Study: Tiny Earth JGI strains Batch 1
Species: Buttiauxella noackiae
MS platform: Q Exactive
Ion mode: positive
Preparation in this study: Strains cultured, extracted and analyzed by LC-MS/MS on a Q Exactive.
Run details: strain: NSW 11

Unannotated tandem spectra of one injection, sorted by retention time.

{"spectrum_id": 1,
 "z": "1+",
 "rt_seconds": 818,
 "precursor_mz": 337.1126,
 "mz_values": [57.0719, 70.0674, 72.0831, 85.0309, 86.0989, 119.0885, 221.1222, 229.1597, 245.1186, 337.1118],
 "intensity_values": [0.391, 0.506, 0.333, 0.267, 0.246, 1.000, 0.220, 0.207, 0.202, 0.193]}

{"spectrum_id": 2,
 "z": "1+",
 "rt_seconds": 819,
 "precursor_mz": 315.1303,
 "mz_values": [57.0719, 70.0674, 72.0831, 85.0309, 86.0989, 95.0881, 119.0884, 149.0631, 221.1221, 229.1596],
 "intensity_values": [0.675, 0.503, 0.350, 0.303, 0.251, 0.225, 1.000, 0.203, 0.522, 0.219]}

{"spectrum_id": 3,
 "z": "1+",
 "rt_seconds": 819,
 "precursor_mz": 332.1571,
 "mz_values": [57.0719, 70.0674, 72.0831, 85.0309, 86.0989, 95.0881, 119.0884, 149.0631, 229.1597, 245.1185],
 "intensity_values": [0.273, 0.340, 0.225, 0.125, 0.166, 0.106, 1.000, 0.126, 0.139, 0.130]}

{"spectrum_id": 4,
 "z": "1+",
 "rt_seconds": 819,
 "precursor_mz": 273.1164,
 "mz_values": [57.0719, 70.0673, 72.0830, 81.0722, 85.0308, 95.0880, 119.0883, 149.0630, 221.1219, 237.1171],
 "intensity_values": [0.467, 0.228, 0.181, 0.175, 0.173, 0.209, 1.000, 0.601, 0.278, 0.149]}

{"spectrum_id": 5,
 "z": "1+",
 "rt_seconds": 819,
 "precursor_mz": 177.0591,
 "mz_values": [57.0717, 95.0514, 95.0878, 98.9776, 105.0358, 119.0880, 149.0264, 149.0624, 150.0659, 167.0734],
 "intensity_values": [0.119, 0.090, 0.083, 0.273, 0.448, 0.140, 0.456, 1.000, 0.099, 0.065]}

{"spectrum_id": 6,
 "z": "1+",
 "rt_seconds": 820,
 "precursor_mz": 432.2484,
 "mz_values": [70.0674, 72.0831, 86.0989, 119.0885, 120.0918, 227.1077, 229.1597, 245.1187, 337.1119, 344.1890],
 "intensity_values": [0.382, 0.179, 0.151, 1.000, 0.094, 0.092, 0.125, 0.136, 0.077, 0.304]}

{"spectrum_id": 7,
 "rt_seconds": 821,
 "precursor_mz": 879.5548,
 "mz_values": [70.0674, 72.0830, 86.0989, 120.0837, 199.1122, 217.1383, 226.1236, 227.1076, 245.1185, 344.1888],
 "intensity_values": [1.000, 0.166, 0.239, 0.156, 0.112, 0.085, 0.099, 0.195, 0.141, 0.252]}

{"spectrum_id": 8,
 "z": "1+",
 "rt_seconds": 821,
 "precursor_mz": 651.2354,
 "mz_values": [70.0674, 72.0831, 86.0989, 120.0838, 183.1535, 227.1078, 229.1598, 244.1346, 245.1185, 344.1891],
 "intensity_values": [1.000, 0.288, 0.298, 0.123, 0.077, 0.172, 0.112, 0.094, 0.179, 0.323]}

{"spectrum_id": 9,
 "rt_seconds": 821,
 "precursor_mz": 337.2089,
 "mz_values": [57.0720, 70.0674, 72.0831, 85.0309, 86.0990, 119.0885, 120.0919, 149.0632, 229.1598, 245.1188],
 "intensity_values": [0.136, 0.158, 0.113, 0.060, 0.078, 1.000, 0.096, 0.103, 0.075, 0.077]}

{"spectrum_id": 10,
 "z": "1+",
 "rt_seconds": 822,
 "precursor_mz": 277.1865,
 "mz_values": [57.0719, 67.0564, 70.0673, 72.0830, 81.0722, 95.0880, 119.0883, 120.0916, 135.0834, 149.0630],
 "intensity_values": [0.172, 0.066, 0.103, 0.080, 0.080, 0.094, 1.000, 0.095, 0.095, 0.565]}

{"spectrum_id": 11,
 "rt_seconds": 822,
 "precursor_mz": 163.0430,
 "mz_values": [57.0718, 67.0563, 95.0516, 95.0879, 98.9778, 105.0360, 119.0882, 149.0269, 149.0626, 150.0660],
 "intensity_values": [0.038, 0.040, 0.033, 0.033, 0.167, 0.417, 0.134, 0.197, 1.000, 0.104]}

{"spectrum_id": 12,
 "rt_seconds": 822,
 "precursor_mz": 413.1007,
 "mz_values": [70.0674, 72.0830, 86.0989, 119.0884, 120.0917, 229.1597, 244.1345, 245.1186, 337.1116, 344.1887],
 "intensity_values": [0.171, 0.083, 0.068, 1.000, 0.097, 0.049, 0.032, 0.056, 0.087, 0.111]}

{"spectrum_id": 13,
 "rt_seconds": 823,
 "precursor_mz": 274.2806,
 "mz_values": [57.0718, 67.0563, 70.0673, 72.0829, 81.0722, 95.0880, 119.0882, 120.0916, 135.0834, 149.0629],
 "intensity_values": [0.108, 0.048, 0.073, 0.052, 0.048, 0.058, 1.000, 0.095, 0.092, 0.432]}

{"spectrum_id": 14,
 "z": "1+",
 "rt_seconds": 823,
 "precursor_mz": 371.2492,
 "mz_values": [70.0673, 72.0830, 86.0988, 119.0883, 120.0917, 229.1595, 245.1185, 337.1115, 338.1148, 344.1885],
 "intensity_values": [0.138, 0.070, 0.062, 1.000, 0.097, 0.050, 0.049, 0.258, 0.051, 0.104]}

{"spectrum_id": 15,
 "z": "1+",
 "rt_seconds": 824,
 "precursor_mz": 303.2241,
 "mz_values": [57.0719, 70.0674, 72.0831, 81.0723, 86.0989, 95.0881, 119.0884, 120.0918, 135.0835, 149.0631],
 "intensity_values": [0.162, 0.139, 0.095, 0.059, 0.062, 0.067, 1.000, 0.095, 0.065, 0.250]}

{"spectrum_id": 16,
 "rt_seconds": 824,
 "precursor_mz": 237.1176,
 "mz_values": [57.0718, 70.0672, 81.0721, 95.0879, 119.0882, 135.0833, 149.0628, 150.0661, 219.1787, 237.1168],
 "intensity_values": [0.131, 0.057, 0.062, 0.078, 0.466, 0.065, 1.000, 0.097, 0.060, 0.063]}

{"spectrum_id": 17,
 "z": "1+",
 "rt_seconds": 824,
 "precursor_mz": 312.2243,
 "mz_values": [57.0719, 70.0673, 72.0830, 86.0988, 95.0881, 119.0884, 120.0917, 149.0630, 274.2798, 295.1965],
 "intensity_values": [0.253, 0.241, 0.156, 0.108, 0.109, 1.000, 0.094, 0.354, 0.211, 0.095]}

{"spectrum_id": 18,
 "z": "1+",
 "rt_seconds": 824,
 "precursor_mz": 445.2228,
 "mz_values": [70.0675, 72.0831, 86.0990, 119.0886, 227.1079, 229.1599, 244.1347, 245.1188, 337.1121, 344.1891],
 "intensity_values": [0.627, 0.272, 0.239, 1.000, 0.100, 0.141, 0.104, 0.202, 0.136, 0.342]}

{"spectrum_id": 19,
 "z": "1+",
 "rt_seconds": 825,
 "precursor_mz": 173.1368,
 "mz_values": [57.0717, 95.0515, 95.0878, 98.9777, 105.0359, 119.0881, 149.0265, 149.0625, 150.0659, 167.0735],
 "intensity_values": [0.076, 0.176, 0.051, 0.207, 0.412, 0.061, 0.176, 1.000, 0.096, 0.167]}

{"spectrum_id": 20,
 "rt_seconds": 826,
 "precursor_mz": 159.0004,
 "mz_values": [57.0718, 95.0515, 95.0879, 98.9777, 105.0359, 116.9885, 121.0310, 123.0831, 149.0264, 149.0626],
 "intensity_values": [0.170, 0.716, 0.138, 0.653, 0.351, 0.130, 0.129, 0.132, 0.557, 1.000]}

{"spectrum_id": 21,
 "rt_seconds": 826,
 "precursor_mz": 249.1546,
 "mz_values": [57.0718, 70.0673, 81.0721, 95.0880, 109.1038, 119.0883, 149.0629, 209.1216, 219.1788, 237.1169],
 "intensity_values": [1.000, 0.431, 0.441, 0.522, 0.350, 0.417, 0.807, 0.340, 0.689, 0.667]}

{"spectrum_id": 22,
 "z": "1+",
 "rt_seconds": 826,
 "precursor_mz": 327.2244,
 "mz_values": [57.0719, 70.0674, 72.0831, 81.0723, 86.0989, 95.0881, 119.0885, 121.1042, 229.1597, 245.1185],
 "intensity_values": [0.681, 1.000, 0.621, 0.386, 0.455, 0.385, 0.574, 0.285, 0.332, 0.382]}

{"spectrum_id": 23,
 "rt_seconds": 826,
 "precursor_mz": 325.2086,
 "mz_values": [57.0719, 70.0674, 72.0831, 81.0723, 86.0989, 95.0881, 119.0884, 121.1041, 229.1596, 245.1186],
 "intensity_values": [0.774, 1.000, 0.634, 0.429, 0.451, 0.415, 0.508, 0.265, 0.307, 0.343]}

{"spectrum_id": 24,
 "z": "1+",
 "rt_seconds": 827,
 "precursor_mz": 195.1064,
 "mz_values": [57.0719, 83.0878, 95.0516, 95.0880, 98.9778, 123.0833, 149.0266, 149.0629, 167.0738, 168.0772],
 "intensity_values": [0.193, 0.099, 0.989, 0.115, 0.206, 0.148, 0.271, 0.459, 1.000, 0.097]}

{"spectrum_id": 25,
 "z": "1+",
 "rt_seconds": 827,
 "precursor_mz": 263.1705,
 "mz_values": [57.0719, 70.0673, 81.0722, 83.0879, 95.0880, 109.1039, 121.1040, 149.0630, 209.1218, 237.1171],
 "intensity_values": [1.000, 0.473, 0.450, 0.385, 0.447, 0.325, 0.345, 0.489, 0.391, 0.703]}

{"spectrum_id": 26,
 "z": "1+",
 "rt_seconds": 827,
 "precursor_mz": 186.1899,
 "mz_values": [57.0717, 81.0720, 83.0877, 95.0514, 95.0878, 98.9776, 123.0830, 149.0263, 149.0626, 167.0735],
 "intensity_values": [0.177, 0.110, 0.113, 1.000, 0.139, 0.380, 0.136, 0.323, 0.420, 0.845]}

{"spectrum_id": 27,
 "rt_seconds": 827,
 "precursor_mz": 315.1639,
 "mz_values": [57.0720, 70.0674, 72.0831, 81.0723, 86.0989, 88.0782, 95.0882, 119.0885, 149.0632, 274.2799],
 "intensity_values": [0.767, 0.799, 0.418, 0.380, 0.309, 0.336, 0.393, 0.334, 0.355, 1.000]}

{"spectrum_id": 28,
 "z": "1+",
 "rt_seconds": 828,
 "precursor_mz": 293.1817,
 "mz_values": [57.0719, 70.0673, 72.0830, 81.0722, 88.0781, 95.0881, 119.0884, 149.0630, 274.2796, 275.2832],
 "intensity_values": [0.377, 0.281, 0.151, 0.199, 0.159, 0.199, 0.150, 0.301, 1.000, 0.161]}

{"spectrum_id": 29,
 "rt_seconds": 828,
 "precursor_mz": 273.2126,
 "mz_values": [57.0719, 70.0673, 81.0722, 83.0879, 95.0880, 109.1038, 119.0883, 121.1040, 149.0630, 237.1171],
 "intensity_values": [1.000, 0.515, 0.476, 0.466, 0.467, 0.343, 0.365, 0.386, 0.867, 0.442]}

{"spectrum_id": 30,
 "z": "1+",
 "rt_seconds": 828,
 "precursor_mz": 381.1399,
 "mz_values": [57.0720, 69.0471, 70.0675, 72.0831, 86.0990, 119.0886, 149.0633, 229.1599, 245.1188, 344.1891],
 "intensity_values": [0.258, 0.200, 1.000, 0.450, 0.420, 0.320, 0.534, 0.295, 0.409, 0.546]}

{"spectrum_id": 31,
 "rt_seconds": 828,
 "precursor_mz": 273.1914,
 "mz_values": [57.0720, 70.0675, 81.0724, 83.0881, 95.0883, 109.1042, 121.1044, 149.0633, 181.1267, 237.1177],
 "intensity_values": [0.870, 0.339, 0.346, 0.279, 0.336, 0.247, 0.327, 1.000, 0.290, 0.415]}

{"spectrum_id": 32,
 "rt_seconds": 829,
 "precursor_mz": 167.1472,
 "mz_values": [57.0718, 69.0719, 81.0720, 83.0877, 95.0515, 95.0878, 98.9777, 105.0359, 149.0263, 149.0626],
 "intensity_values": [0.293, 0.161, 0.200, 0.224, 1.000, 0.210, 0.697, 0.179, 0.480, 0.862]}

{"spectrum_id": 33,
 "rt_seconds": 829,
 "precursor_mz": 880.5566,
 "mz_values": [70.0674, 72.0831, 86.0989, 120.0838, 199.1123, 217.1385, 226.1237, 227.1078, 245.1187, 344.1890],
 "intensity_values": [1.000, 0.162, 0.231, 0.146, 0.098, 0.087, 0.081, 0.159, 0.211, 0.252]}

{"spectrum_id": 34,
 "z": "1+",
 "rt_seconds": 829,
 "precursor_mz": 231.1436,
 "mz_values": [57.0718, 81.0721, 83.0878, 95.0516, 95.0879, 121.1039, 149.0628, 167.0737, 181.1260, 219.1787],
 "intensity_values": [0.441, 0.235, 0.280, 0.649, 0.264, 0.188, 1.000, 0.521, 0.241, 0.191]}

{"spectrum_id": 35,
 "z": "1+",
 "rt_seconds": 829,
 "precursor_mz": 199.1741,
 "mz_values": [57.0718, 81.0722, 83.0878, 95.0516, 95.0880, 98.9778, 109.1038, 149.0629, 167.0738, 181.1260],
 "intensity_values": [0.408, 0.178, 0.241, 1.000, 0.211, 0.169, 0.157, 0.708, 0.619, 0.176]}

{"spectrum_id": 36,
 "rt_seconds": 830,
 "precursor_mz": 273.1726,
 "mz_values": [57.0719, 70.0674, 81.0723, 83.0880, 88.0782, 95.0881, 109.1039, 121.1041, 149.0631, 181.1264],
 "intensity_values": [0.530, 0.228, 0.301, 0.287, 0.158, 0.273, 0.164, 0.229, 1.000, 0.184]}

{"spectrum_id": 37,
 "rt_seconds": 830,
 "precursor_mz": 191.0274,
 "mz_values": [57.0717, 81.0720, 83.0877, 95.0514, 95.0878, 98.9777, 137.0624, 149.0626, 167.0735, 181.1257],
 "intensity_values": [0.475, 0.206, 0.258, 1.000, 0.227, 0.417, 0.214, 0.929, 0.757, 0.244]}

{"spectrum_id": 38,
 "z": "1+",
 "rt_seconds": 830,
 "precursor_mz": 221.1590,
 "mz_values": [57.0719, 81.0722, 83.0879, 95.0517, 95.0880, 109.1039, 121.1040, 149.0630, 167.0739, 181.1262],
 "intensity_values": [0.552, 0.260, 0.277, 0.487, 0.269, 0.174, 0.183, 1.000, 0.355, 0.191]}

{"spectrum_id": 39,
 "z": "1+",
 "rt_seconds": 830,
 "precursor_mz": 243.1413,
 "mz_values": [57.0718, 70.0673, 81.0722, 83.0878, 95.0880, 109.1038, 121.1040, 149.0629, 181.1261, 243.1404],
 "intensity_values": [0.554, 0.135, 0.247, 0.244, 0.248, 0.151, 0.188, 1.000, 0.187, 0.260]}

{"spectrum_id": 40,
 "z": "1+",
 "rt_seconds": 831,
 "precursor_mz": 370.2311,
 "mz_values": [57.0720, 70.0675, 72.0831, 86.0990, 95.0882, 149.0633, 229.1599, 243.1411, 245.1188, 344.1891],
 "intensity_values": [0.166, 0.458, 0.227, 0.212, 0.122, 1.000, 0.167, 0.440, 0.247, 0.312]}

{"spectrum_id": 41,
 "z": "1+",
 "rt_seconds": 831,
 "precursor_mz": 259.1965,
 "mz_values": [57.0719, 70.0674, 81.0723, 83.0879, 95.0881, 107.0883, 109.1039, 121.1041, 149.0631, 243.1405],
 "intensity_values": [0.477, 0.134, 0.213, 0.156, 0.192, 0.113, 0.125, 0.169, 1.000, 0.273]}

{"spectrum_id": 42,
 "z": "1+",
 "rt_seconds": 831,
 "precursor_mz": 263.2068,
 "mz_values": [57.0719, 70.0674, 81.0723, 83.0880, 93.0725, 95.0881, 109.1040, 121.1041, 149.0631, 243.1405],
 "intensity_values": [0.473, 0.151, 0.248, 0.164, 0.130, 0.232, 0.136, 0.169, 1.000, 0.260]}

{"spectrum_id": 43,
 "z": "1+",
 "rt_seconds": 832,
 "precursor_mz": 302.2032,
 "mz_values": [57.0718, 70.0672, 81.0721, 88.0780, 95.0879, 121.1039, 149.0628, 243.1404, 274.2793, 291.2009],
 "intensity_values": [0.195, 0.165, 0.164, 0.132, 0.151, 0.140, 1.000, 0.314, 0.778, 0.163]}

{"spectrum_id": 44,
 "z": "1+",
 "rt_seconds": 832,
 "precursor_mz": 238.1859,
 "mz_values": [57.0718, 81.0721, 83.0878, 95.0879, 109.1037, 121.1039, 149.0628, 150.0661, 165.0944, 221.1579],
 "intensity_values": [0.459, 0.162, 0.107, 0.167, 0.110, 0.130, 1.000, 0.102, 0.120, 0.151]}

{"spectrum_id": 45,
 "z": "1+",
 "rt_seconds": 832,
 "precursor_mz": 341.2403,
 "mz_values": [57.0719, 70.0673, 72.0830, 81.0722, 93.0724, 95.0881, 121.1040, 149.0630, 243.1407, 291.2014],
 "intensity_values": [0.120, 0.167, 0.120, 0.135, 0.123, 0.110, 0.114, 1.000, 0.378, 0.184]}

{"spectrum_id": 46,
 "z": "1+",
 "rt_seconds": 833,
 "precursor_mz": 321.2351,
 "mz_values": [57.0719, 70.0673, 81.0722, 88.0781, 93.0724, 95.0881, 149.0630, 243.1406, 274.2796, 291.2013],
 "intensity_values": [0.165, 0.173, 0.145, 0.117, 0.123, 0.123, 1.000, 0.233, 0.451, 0.164]}

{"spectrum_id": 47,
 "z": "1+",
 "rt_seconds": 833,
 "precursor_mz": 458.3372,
 "mz_values": [70.0675, 72.0832, 86.0990, 116.0736, 227.1080, 229.1600, 230.1189, 243.1412, 245.1189, 344.1892],
 "intensity_values": [1.000, 0.414, 0.429, 0.158, 0.194, 0.262, 0.170, 0.719, 0.495, 0.673]}

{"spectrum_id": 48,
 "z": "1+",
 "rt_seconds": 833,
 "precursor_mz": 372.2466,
 "mz_values": [70.0674, 72.0831, 86.0989, 105.0362, 149.0631, 150.0665, 243.1409, 245.1186, 344.1889, 349.2061],
 "intensity_values": [0.238, 0.122, 0.110, 0.110, 1.000, 0.101, 0.416, 0.133, 0.180, 0.115]}

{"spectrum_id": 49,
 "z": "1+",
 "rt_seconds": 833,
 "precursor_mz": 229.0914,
 "mz_values": [57.0718, 81.0721, 95.0879, 121.1039, 135.1197, 149.0628, 150.0661, 165.0944, 221.1216, 221.1580],
 "intensity_values": [0.297, 0.104, 0.120, 0.081, 0.067, 1.000, 0.095, 0.074, 0.072, 0.079]}

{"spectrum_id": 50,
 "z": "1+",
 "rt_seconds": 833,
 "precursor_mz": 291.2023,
 "mz_values": [57.0718, 81.0721, 95.0879, 121.1039, 149.0628, 221.1217, 243.1403, 273.1902, 274.2793, 291.2009],
 "intensity_values": [0.158, 0.143, 0.134, 0.149, 1.000, 0.130, 0.147, 0.163, 0.650, 0.213]}

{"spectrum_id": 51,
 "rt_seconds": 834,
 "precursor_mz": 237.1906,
 "mz_values": [57.0718, 81.0721, 85.0306, 95.0879, 109.1037, 121.1038, 135.1196, 149.0627, 150.0661, 221.1215],
 "intensity_values": [0.285, 0.113, 0.146, 0.130, 0.086, 0.124, 0.086, 1.000, 0.093, 0.228]}

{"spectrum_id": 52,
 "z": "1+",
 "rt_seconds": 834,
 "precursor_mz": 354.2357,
 "mz_values": [57.0719, 70.0674, 72.0831, 81.0723, 85.0309, 149.0631, 221.1221, 243.1408, 344.1889, 349.2061],
 "intensity_values": [0.129, 0.225, 0.139, 0.113, 0.117, 1.000, 0.115, 0.203, 0.135, 0.122]}

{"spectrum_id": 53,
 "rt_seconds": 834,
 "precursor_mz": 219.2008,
 "mz_values": [57.0718, 81.0720, 85.0306, 95.0879, 109.1037, 111.0465, 115.0415, 121.1038, 149.0627, 150.0660],
 "intensity_values": [0.341, 0.133, 0.241, 0.156, 0.099, 0.093, 0.098, 0.108, 1.000, 0.092]}

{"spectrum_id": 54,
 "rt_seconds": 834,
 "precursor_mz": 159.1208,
 "mz_values": [57.0717, 85.0306, 98.9777, 105.0359, 117.0724, 119.0881, 137.0624, 137.0988, 149.0626, 159.1199],
 "intensity_values": [0.405, 0.203, 0.603, 0.170, 0.204, 0.226, 0.252, 0.200, 1.000, 0.182]}

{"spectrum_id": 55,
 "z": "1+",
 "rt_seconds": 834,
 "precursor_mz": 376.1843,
 "mz_values": [57.0720, 70.0675, 72.0832, 85.0310, 86.0990, 149.0633, 221.1224, 245.1188, 344.1893, 349.2066],
 "intensity_values": [0.211, 0.465, 0.218, 0.234, 0.198, 1.000, 0.239, 0.220, 0.336, 0.195]}

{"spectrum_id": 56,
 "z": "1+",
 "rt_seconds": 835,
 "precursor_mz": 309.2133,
 "mz_values": [57.0719, 70.0674, 85.0308, 88.0782, 115.0418, 121.1041, 149.0631, 221.1220, 274.2798, 291.2014],
 "intensity_values": [0.491, 0.280, 0.760, 0.255, 0.380, 0.242, 0.920, 0.693, 1.000, 0.264]}

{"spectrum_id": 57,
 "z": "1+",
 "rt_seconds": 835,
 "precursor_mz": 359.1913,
 "mz_values": [57.0719, 70.0674, 72.0831, 85.0309, 86.0989, 115.0419, 119.0885, 149.0632, 221.1222, 344.1889],
 "intensity_values": [0.290, 0.404, 0.263, 0.518, 0.181, 0.206, 0.214, 1.000, 0.497, 0.271]}

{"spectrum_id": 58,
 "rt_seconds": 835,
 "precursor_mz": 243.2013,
 "mz_values": [57.0718, 81.0721, 85.0306, 95.0879, 111.0466, 115.0415, 121.1038, 149.0627, 175.1153, 221.1215],
 "intensity_values": [0.340, 0.174, 0.801, 0.180, 0.152, 0.324, 0.138, 0.563, 0.203, 1.000]}

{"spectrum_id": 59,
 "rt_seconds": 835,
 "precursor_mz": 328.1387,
 "mz_values": [57.0719, 70.0673, 81.0722, 85.0308, 115.0418, 119.0884, 149.0630, 175.1156, 221.1220, 291.2014],
 "intensity_values": [0.387, 0.282, 0.227, 0.901, 0.434, 0.216, 0.707, 0.263, 1.000, 0.233]}

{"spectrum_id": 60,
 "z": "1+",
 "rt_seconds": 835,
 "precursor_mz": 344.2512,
 "mz_values": [57.0720, 70.0674, 72.0831, 81.0723, 85.0309, 115.0419, 119.0885, 149.0632, 175.1159, 221.1222],
 "intensity_values": [0.441, 0.341, 0.222, 0.166, 1.000, 0.371, 0.189, 0.336, 0.228, 0.738]}

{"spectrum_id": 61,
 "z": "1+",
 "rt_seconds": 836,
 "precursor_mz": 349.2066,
 "mz_values": [57.0719, 70.0674, 72.0830, 85.0308, 115.0418, 119.0884, 149.0631, 175.1157, 221.1221, 344.1887],
 "intensity_values": [0.408, 0.430, 0.275, 1.000, 0.542, 0.257, 0.410, 0.279, 0.949, 0.273]}

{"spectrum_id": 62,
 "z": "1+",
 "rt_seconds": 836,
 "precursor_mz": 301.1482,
 "mz_values": [57.0718, 70.0673, 85.0307, 88.0780, 115.0416, 149.0629, 175.1154, 221.1217, 274.2792, 275.2827],
 "intensity_values": [0.405, 0.205, 1.000, 0.193, 0.402, 0.213, 0.213, 0.980, 0.867, 0.153]}

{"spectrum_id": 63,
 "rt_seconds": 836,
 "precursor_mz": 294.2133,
 "mz_values": [57.0718, 70.0672, 85.0306, 88.0779, 115.0415, 175.1153, 221.1215, 274.2791, 275.2826, 277.1849],
 "intensity_values": [0.301, 0.149, 0.824, 0.158, 0.380, 0.192, 1.000, 0.976, 0.165, 0.152]}

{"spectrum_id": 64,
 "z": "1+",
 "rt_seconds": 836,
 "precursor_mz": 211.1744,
 "mz_values": [57.0718, 81.0721, 85.0306, 95.0878, 111.0466, 115.0415, 149.0627, 159.1200, 175.1152, 203.1106],
 "intensity_values": [0.217, 0.143, 1.000, 0.147, 0.145, 0.526, 0.189, 0.123, 0.266, 0.124]}

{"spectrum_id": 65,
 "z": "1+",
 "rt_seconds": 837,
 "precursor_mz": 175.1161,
 "mz_values": [57.0718, 81.0721, 85.0307, 95.0879, 98.9778, 115.0416, 117.0725, 149.0628, 159.1200, 175.1153],
 "intensity_values": [0.178, 0.137, 1.000, 0.161, 0.377, 0.431, 0.355, 0.256, 0.286, 0.192]}

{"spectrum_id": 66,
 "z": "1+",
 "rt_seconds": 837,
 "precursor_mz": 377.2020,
 "mz_values": [57.0720, 70.0674, 72.0831, 85.0309, 86.0989, 119.0885, 221.1223, 299.1683, 344.1891, 359.1906],
 "intensity_values": [0.437, 0.729, 0.357, 1.000, 0.333, 0.429, 0.811, 0.261, 0.495, 0.288]}

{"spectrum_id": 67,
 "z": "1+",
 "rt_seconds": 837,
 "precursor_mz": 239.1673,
 "mz_values": [57.0718, 81.0721, 85.0306, 95.0878, 111.0465, 115.0415, 149.0627, 175.1152, 221.1213, 222.1247],
 "intensity_values": [0.182, 0.108, 0.936, 0.081, 0.079, 0.370, 0.080, 0.195, 1.000, 0.135]}

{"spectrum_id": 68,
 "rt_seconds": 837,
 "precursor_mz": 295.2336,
 "mz_values": [57.0718, 85.0306, 88.0779, 115.0415, 175.1153, 221.1214, 222.1248, 274.2790, 275.2825, 277.1848],
 "intensity_values": [0.257, 0.874, 0.103, 0.372, 0.196, 1.000, 0.139, 0.630, 0.121, 0.125]}

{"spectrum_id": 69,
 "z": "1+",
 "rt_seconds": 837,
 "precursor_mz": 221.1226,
 "mz_values": [57.0718, 81.0720, 85.0306, 95.0878, 115.0415, 149.0627, 161.0993, 175.1152, 203.1106, 221.1213],
 "intensity_values": [0.112, 0.070, 0.671, 0.056, 0.287, 0.070, 0.053, 0.148, 0.080, 1.000]}

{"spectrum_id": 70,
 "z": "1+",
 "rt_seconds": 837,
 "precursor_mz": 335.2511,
 "mz_values": [57.0719, 70.0673, 85.0308, 115.0417, 119.0883, 175.1156, 193.1266, 221.1219, 222.1252, 277.1854],
 "intensity_values": [0.324, 0.145, 1.000, 0.529, 0.172, 0.228, 0.130, 0.897, 0.127, 0.131]}

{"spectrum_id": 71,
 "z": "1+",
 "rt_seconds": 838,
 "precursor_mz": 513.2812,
 "mz_values": [59.0513, 70.0675, 72.0832, 86.0990, 120.0839, 227.1079, 229.1600, 237.1177, 245.1189, 344.1893],
 "intensity_values": [0.193, 1.000, 0.382, 0.369, 0.147, 0.222, 0.223, 0.157, 0.311, 0.732]}

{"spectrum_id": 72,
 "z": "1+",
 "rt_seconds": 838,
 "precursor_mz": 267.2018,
 "mz_values": [57.0718, 81.0721, 85.0306, 115.0415, 175.1152, 193.1261, 203.1106, 221.1213, 222.1247, 253.1480],
 "intensity_values": [0.168, 0.081, 0.758, 0.386, 0.152, 0.079, 0.078, 1.000, 0.145, 0.069]}

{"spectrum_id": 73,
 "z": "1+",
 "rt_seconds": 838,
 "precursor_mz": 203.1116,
 "mz_values": [57.0718, 81.0721, 85.0306, 95.0879, 115.0415, 119.0881, 149.0627, 161.0993, 175.1152, 203.1106],
 "intensity_values": [0.125, 0.080, 1.000, 0.069, 0.434, 0.058, 0.067, 0.058, 0.203, 0.108]}

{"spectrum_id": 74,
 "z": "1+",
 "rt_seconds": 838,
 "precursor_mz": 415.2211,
 "mz_values": [57.0720, 59.0513, 70.0675, 72.0832, 86.0990, 119.0886, 245.1189, 299.1685, 344.1893, 359.1909],
 "intensity_values": [0.350, 0.280, 1.000, 0.433, 0.424, 0.777, 0.290, 0.405, 0.654, 0.444]}

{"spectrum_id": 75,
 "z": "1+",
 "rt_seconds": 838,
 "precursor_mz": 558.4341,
 "mz_values": [59.0513, 70.0675, 72.0832, 86.0990, 120.0839, 227.1079, 229.1600, 237.1176, 245.1190, 344.1892],
 "intensity_values": [0.199, 1.000, 0.348, 0.364, 0.128, 0.180, 0.156, 0.136, 0.227, 0.454]}

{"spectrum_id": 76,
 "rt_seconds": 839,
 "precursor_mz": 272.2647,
 "mz_values": [57.0718, 81.0721, 85.0306, 115.0415, 175.1152, 193.1262, 203.1106, 221.1214, 222.1247, 253.1480],
 "intensity_values": [0.167, 0.062, 0.877, 0.472, 0.163, 0.082, 0.084, 1.000, 0.141, 0.079]}

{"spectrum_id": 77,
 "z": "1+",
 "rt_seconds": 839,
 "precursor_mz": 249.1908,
 "mz_values": [57.0718, 81.0721, 85.0306, 115.0415, 133.1039, 175.1152, 193.1262, 203.1106, 221.1213, 222.1247],
 "intensity_values": [0.134, 0.064, 0.999, 0.463, 0.059, 0.183, 0.069, 0.088, 1.000, 0.138]}

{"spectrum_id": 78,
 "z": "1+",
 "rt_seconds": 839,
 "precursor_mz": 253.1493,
 "mz_values": [57.0718, 85.0306, 115.0415, 161.0993, 175.1153, 193.1262, 203.1106, 221.1214, 222.1247, 253.1479],
 "intensity_values": [0.132, 1.000, 0.391, 0.060, 0.186, 0.064, 0.084, 0.862, 0.122, 0.063]}

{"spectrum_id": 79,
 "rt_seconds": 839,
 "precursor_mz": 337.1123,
 "mz_values": [57.0718, 85.0307, 115.0416, 119.0882, 175.1154, 193.1264, 209.1215, 221.1216, 237.1168, 253.1483],
 "intensity_values": [0.305, 1.000, 0.647, 0.148, 0.261, 0.146, 0.129, 0.943, 0.143, 0.133]}

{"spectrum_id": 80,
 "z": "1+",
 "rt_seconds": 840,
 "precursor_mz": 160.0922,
 "mz_values": [57.0718, 69.0719, 81.0721, 83.0878, 85.0306, 95.0879, 98.9777, 109.1037, 115.0415, 149.0627],
 "intensity_values": [0.102, 0.045, 0.063, 0.059, 1.000, 0.073, 0.342, 0.050, 0.399, 0.053]}

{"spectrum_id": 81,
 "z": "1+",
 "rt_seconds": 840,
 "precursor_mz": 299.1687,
 "mz_values": [57.0718, 85.0306, 115.0415, 175.1152, 193.1262, 203.1106, 221.1214, 222.1248, 237.1165, 274.2788],
 "intensity_values": [0.223, 0.921, 0.451, 0.192, 0.098, 0.094, 1.000, 0.141, 0.096, 0.376]}

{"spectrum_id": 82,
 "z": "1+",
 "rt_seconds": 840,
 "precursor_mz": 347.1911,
 "mz_values": [57.0719, 70.0673, 85.0308, 87.0465, 115.0418, 119.0884, 175.1157, 209.1218, 221.1219, 237.1171],
 "intensity_values": [0.314, 0.132, 1.000, 0.103, 0.586, 0.179, 0.221, 0.110, 0.690, 0.121]}

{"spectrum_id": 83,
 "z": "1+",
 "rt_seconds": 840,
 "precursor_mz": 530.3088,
 "mz_values": [59.0513, 70.0675, 72.0831, 86.0990, 209.1221, 227.1079, 229.1599, 237.1176, 245.1189, 344.1892],
 "intensity_values": [0.222, 1.000, 0.368, 0.374, 0.199, 0.221, 0.202, 0.356, 0.247, 0.721]}

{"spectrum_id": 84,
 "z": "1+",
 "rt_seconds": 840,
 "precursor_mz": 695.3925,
 "mz_values": [70.0675, 72.0831, 86.0990, 120.0838, 199.1124, 227.1078, 229.1599, 244.1346, 245.1187, 344.1891],
 "intensity_values": [1.000, 0.282, 0.310, 0.132, 0.082, 0.182, 0.102, 0.075, 0.168, 0.415]}

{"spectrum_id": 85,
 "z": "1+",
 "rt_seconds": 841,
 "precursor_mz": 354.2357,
 "mz_values": [57.0719, 70.0674, 72.0831, 85.0309, 115.0419, 119.0885, 175.1158, 209.1219, 221.1221, 237.1173],
 "intensity_values": [0.358, 0.251, 0.159, 1.000, 0.575, 0.565, 0.214, 0.166, 0.664, 0.233]}

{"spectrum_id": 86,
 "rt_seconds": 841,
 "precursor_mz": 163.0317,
 "mz_values": [57.0717, 81.0721, 83.0877, 85.0306, 95.0878, 98.9777, 115.0415, 119.0881, 149.0626, 161.0992],
 "intensity_values": [0.156, 0.095, 0.078, 1.000, 0.110, 0.414, 0.521, 0.123, 0.094, 0.096]}

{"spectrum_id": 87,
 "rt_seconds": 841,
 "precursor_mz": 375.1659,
 "mz_values": [70.0674, 85.0309, 119.0884, 209.1219, 221.1221, 237.1174, 241.1827, 293.1810, 299.1682, 344.1889],
 "intensity_values": [0.155, 0.232, 1.000, 0.102, 0.214, 0.221, 0.116, 0.100, 0.123, 0.130]}

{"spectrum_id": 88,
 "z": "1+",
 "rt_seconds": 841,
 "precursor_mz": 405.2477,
 "mz_values": [70.0674, 72.0831, 85.0309, 86.0989, 119.0885, 120.0918, 221.1222, 237.1175, 293.1811, 344.1891],
 "intensity_values": [0.153, 0.075, 0.098, 0.071, 1.000, 0.097, 0.073, 0.172, 0.081, 0.129]}

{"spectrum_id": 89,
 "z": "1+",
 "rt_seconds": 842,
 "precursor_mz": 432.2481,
 "mz_values": [69.0470, 70.0674, 72.0831, 86.0989, 119.0885, 120.0918, 209.1220, 237.1175, 293.1812, 344.1891],
 "intensity_values": [0.040, 0.127, 0.057, 0.052, 1.000, 0.098, 0.042, 0.130, 0.055, 0.095]}

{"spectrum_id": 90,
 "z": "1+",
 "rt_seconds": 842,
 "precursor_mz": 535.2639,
 "mz_values": [59.0513, 70.0675, 72.0831, 86.0990, 209.1221, 227.1079, 229.1599, 237.1176, 245.1187, 344.1892],
 "intensity_values": [0.198, 1.000, 0.370, 0.388, 0.351, 0.192, 0.183, 0.554, 0.207, 0.643]}

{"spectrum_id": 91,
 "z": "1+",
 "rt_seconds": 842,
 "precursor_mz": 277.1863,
 "mz_values": [57.0718, 85.0307, 115.0417, 119.0882, 120.0915, 135.0833, 175.1154, 221.1217, 241.1821, 274.2792],
 "intensity_values": [0.138, 0.450, 0.228, 1.000, 0.098, 0.111, 0.081, 0.487, 0.073, 0.255]}

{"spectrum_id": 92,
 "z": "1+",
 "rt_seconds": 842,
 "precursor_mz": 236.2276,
 "mz_values": [57.0718, 85.0306, 95.0878, 115.0415, 119.0881, 120.0914, 135.0831, 175.1152, 221.1214, 222.1247],
 "intensity_values": [0.125, 0.572, 0.070, 0.270, 1.000, 0.095, 0.140, 0.134, 0.720, 0.100]}

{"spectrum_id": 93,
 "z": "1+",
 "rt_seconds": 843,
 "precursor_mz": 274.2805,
 "mz_values": [57.0720, 69.0470, 85.0309, 115.0419, 119.0884, 120.0918, 135.0836, 221.1222, 241.1827, 274.2800],
 "intensity_values": [0.047, 0.025, 0.081, 0.048, 1.000, 0.096, 0.105, 0.122, 0.044, 0.162]}

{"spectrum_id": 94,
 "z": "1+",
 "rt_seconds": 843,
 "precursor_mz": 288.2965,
 "mz_values": [57.0718, 69.0468, 85.0306, 115.0416, 119.0881, 120.0913, 133.0675, 135.0831, 221.1214, 274.2790],
 "intensity_values": [0.042, 0.028, 0.071, 0.037, 1.000, 0.098, 0.023, 0.113, 0.082, 0.110]}

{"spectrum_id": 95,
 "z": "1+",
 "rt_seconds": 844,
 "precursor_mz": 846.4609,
 "mz_values": [70.0675, 72.0831, 86.0990, 119.0886, 120.0839, 199.1124, 227.1079, 245.1189, 344.1893, 437.2032],
 "intensity_values": [1.000, 0.195, 0.261, 0.406, 0.147, 0.127, 0.250, 0.121, 0.504, 0.094]}

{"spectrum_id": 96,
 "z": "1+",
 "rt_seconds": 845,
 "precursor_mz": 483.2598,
 "mz_values": [69.0470, 70.0674, 72.0831, 74.0987, 119.0884, 120.0917, 135.0835, 344.1888, 415.2202, 437.2025],
 "intensity_values": [0.078, 0.106, 0.048, 0.042, 1.000, 0.244, 0.076, 0.082, 0.089, 0.167]}

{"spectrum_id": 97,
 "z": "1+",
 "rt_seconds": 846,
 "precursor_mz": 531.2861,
 "mz_values": [69.0470, 70.0674, 72.0831, 86.0990, 119.0885, 120.0918, 135.0836, 344.1891, 415.2206, 437.2029],
 "intensity_values": [0.182, 0.280, 0.116, 0.103, 1.000, 0.095, 0.120, 0.249, 0.269, 0.181]}

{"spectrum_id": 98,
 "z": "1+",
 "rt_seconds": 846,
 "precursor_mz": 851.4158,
 "mz_values": [70.0674, 72.0831, 86.0989, 119.0885, 120.0838, 135.0836, 199.1123, 227.1077, 344.1891, 437.2029],
 "intensity_values": [1.000, 0.187, 0.264, 0.968, 0.141, 0.224, 0.125, 0.256, 0.526, 0.240]}

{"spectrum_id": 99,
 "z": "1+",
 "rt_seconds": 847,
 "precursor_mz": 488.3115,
 "mz_values": [69.0471, 70.0675, 72.0831, 86.0990, 119.0886, 120.0919, 135.0837, 344.1892, 415.2206, 437.2031],
 "intensity_values": [0.156, 0.325, 0.144, 0.125, 1.000, 0.088, 0.104, 0.237, 0.086, 0.265]}

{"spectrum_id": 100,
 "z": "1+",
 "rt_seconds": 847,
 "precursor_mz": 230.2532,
 "mz_values": [57.0718, 81.0720, 85.0306, 95.0878, 109.1037, 119.0881, 120.0914, 135.0831, 135.1194, 221.1213],
 "intensity_values": [0.105, 0.048, 0.068, 0.061, 0.044, 1.000, 0.097, 0.124, 0.044, 0.119]}

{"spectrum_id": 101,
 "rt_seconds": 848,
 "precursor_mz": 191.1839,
 "mz_values": [57.0717, 81.0720, 85.0306, 95.0878, 98.9777, 119.0880, 120.0914, 135.0831, 135.1195, 161.0992],
 "intensity_values": [0.200, 0.097, 0.124, 0.130, 0.184, 1.000, 0.096, 0.130, 0.143, 0.145]}

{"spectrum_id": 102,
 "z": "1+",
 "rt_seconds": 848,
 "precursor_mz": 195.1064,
 "mz_values": [57.0718, 81.0721, 85.0306, 95.0879, 98.9778, 109.1037, 119.0882, 135.0832, 135.1196, 161.0993],
 "intensity_values": [0.255, 0.110, 0.140, 0.141, 0.182, 0.102, 1.000, 0.124, 0.145, 0.117]}

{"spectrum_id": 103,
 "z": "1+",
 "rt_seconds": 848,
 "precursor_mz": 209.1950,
 "mz_values": [57.0718, 69.0720, 81.0721, 85.0307, 95.0879, 109.1037, 119.0882, 135.0832, 135.1196, 161.0993],
 "intensity_values": [0.298, 0.105, 0.110, 0.151, 0.155, 0.116, 1.000, 0.115, 0.132, 0.125]}

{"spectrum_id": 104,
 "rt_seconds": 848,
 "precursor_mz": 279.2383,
 "mz_values": [57.0718, 81.0721, 85.0306, 95.0879, 119.0882, 120.0915, 135.0832, 221.1216, 265.1848, 274.2791],
 "intensity_values": [0.239, 0.078, 0.100, 0.091, 1.000, 0.098, 0.113, 0.191, 0.072, 0.070]}

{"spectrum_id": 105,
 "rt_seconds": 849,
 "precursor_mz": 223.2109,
 "mz_values": [57.0717, 81.0720, 85.0306, 95.0878, 119.0881, 135.0831, 135.1195, 161.0992, 203.1106, 221.1213],
 "intensity_values": [0.307, 0.114, 0.172, 0.148, 1.000, 0.134, 0.163, 0.175, 0.112, 0.507]}

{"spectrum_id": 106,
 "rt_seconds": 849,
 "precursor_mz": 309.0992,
 "mz_values": [57.0718, 81.0721, 85.0307, 95.0880, 119.0882, 120.0916, 135.0833, 221.1217, 265.1851, 290.2745],
 "intensity_values": [0.229, 0.080, 0.111, 0.085, 1.000, 0.097, 0.087, 0.156, 0.105, 0.073]}

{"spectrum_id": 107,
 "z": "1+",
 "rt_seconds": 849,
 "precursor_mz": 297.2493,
 "mz_values": [57.0718, 81.0721, 85.0307, 95.0880, 119.0882, 120.0916, 135.0833, 161.0994, 221.1217, 265.1849],
 "intensity_values": [0.352, 0.112, 0.148, 0.120, 1.000, 0.096, 0.092, 0.102, 0.239, 0.112]}

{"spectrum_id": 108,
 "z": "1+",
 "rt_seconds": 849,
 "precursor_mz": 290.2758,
 "mz_values": [57.0718, 69.0720, 81.0721, 85.0307, 95.0879, 119.0882, 161.0994, 221.1216, 265.1849, 290.2744],
 "intensity_values": [0.396, 0.098, 0.122, 0.156, 0.133, 1.000, 0.115, 0.280, 0.133, 0.119]}

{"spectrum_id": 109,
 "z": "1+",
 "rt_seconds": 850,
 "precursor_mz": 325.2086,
 "mz_values": [57.0718, 81.0721, 85.0307, 95.0880, 119.0882, 120.0916, 135.0833, 221.1217, 242.2527, 290.2746],
 "intensity_values": [0.194, 0.095, 0.126, 0.097, 1.000, 0.097, 0.078, 0.176, 0.075, 0.153]}

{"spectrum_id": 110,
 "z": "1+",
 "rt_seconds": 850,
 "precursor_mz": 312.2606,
 "mz_values": [57.0719, 69.0720, 81.0722, 85.0308, 95.0880, 119.0883, 161.0996, 221.1218, 265.1852, 290.2747],
 "intensity_values": [0.464, 0.130, 0.170, 0.162, 0.172, 1.000, 0.146, 0.230, 0.163, 0.273]}

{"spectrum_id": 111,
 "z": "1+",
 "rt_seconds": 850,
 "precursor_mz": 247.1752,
 "mz_values": [57.0718, 69.0719, 81.0721, 85.0306, 95.0879, 119.0881, 161.0993, 165.0579, 179.1102, 221.1214],
 "intensity_values": [0.716, 0.190, 0.236, 0.281, 0.269, 1.000, 0.344, 0.241, 0.196, 0.833]}

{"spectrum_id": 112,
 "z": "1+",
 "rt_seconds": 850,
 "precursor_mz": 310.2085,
 "mz_values": [57.0718, 69.0720, 81.0721, 85.0307, 95.0880, 119.0882, 161.0995, 221.1217, 242.2527, 290.2744],
 "intensity_values": [0.479, 0.125, 0.169, 0.159, 0.171, 1.000, 0.173, 0.255, 0.153, 0.341]}

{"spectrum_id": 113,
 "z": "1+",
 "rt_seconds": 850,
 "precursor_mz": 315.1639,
 "mz_values": [57.0719, 67.0564, 81.0723, 85.0308, 88.0782, 95.0881, 119.0884, 161.0996, 221.1219, 290.2745],
 "intensity_values": [0.485, 0.133, 0.190, 0.178, 0.130, 0.207, 1.000, 0.167, 0.197, 0.266]}

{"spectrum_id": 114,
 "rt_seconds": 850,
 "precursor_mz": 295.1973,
 "mz_values": [57.0718, 81.0721, 85.0307, 95.0879, 119.0882, 161.0993, 221.1215, 242.2525, 265.1848, 290.2742],
 "intensity_values": [0.676, 0.234, 0.192, 0.248, 1.000, 0.255, 0.423, 0.216, 0.239, 0.611]}

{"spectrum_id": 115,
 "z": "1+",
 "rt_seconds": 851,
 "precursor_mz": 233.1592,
 "mz_values": [57.0717, 81.0720, 85.0305, 95.0878, 119.0880, 161.0991, 165.0578, 203.1105, 221.1212, 230.2519],
 "intensity_values": [0.637, 0.227, 0.220, 0.271, 0.737, 0.486, 0.293, 0.297, 1.000, 0.249]}

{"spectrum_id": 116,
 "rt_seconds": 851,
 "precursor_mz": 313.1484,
 "mz_values": [57.0718, 81.0721, 85.0307, 88.0780, 95.0879, 119.0882, 161.0994, 221.1217, 242.2526, 290.2744],
 "intensity_values": [0.546, 0.225, 0.179, 0.172, 0.219, 1.000, 0.194, 0.305, 0.347, 0.751]}

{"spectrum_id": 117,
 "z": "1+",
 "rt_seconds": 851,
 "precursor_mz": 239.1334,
 "mz_values": [57.0717, 81.0720, 95.0878, 119.0881, 161.0992, 165.0578, 179.1101, 203.1106, 221.1213, 230.2520],
 "intensity_values": [0.533, 0.194, 0.226, 0.602, 0.404, 0.332, 0.256, 0.237, 1.000, 0.199]}

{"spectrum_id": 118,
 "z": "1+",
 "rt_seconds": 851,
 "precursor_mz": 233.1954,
 "mz_values": [57.0720, 119.0886, 161.0999, 165.0586, 179.1110, 203.1115, 209.1586, 221.1224, 222.1258, 230.2532],
 "intensity_values": [0.427, 0.380, 0.329, 0.196, 0.180, 0.263, 0.176, 1.000, 0.146, 0.265]}
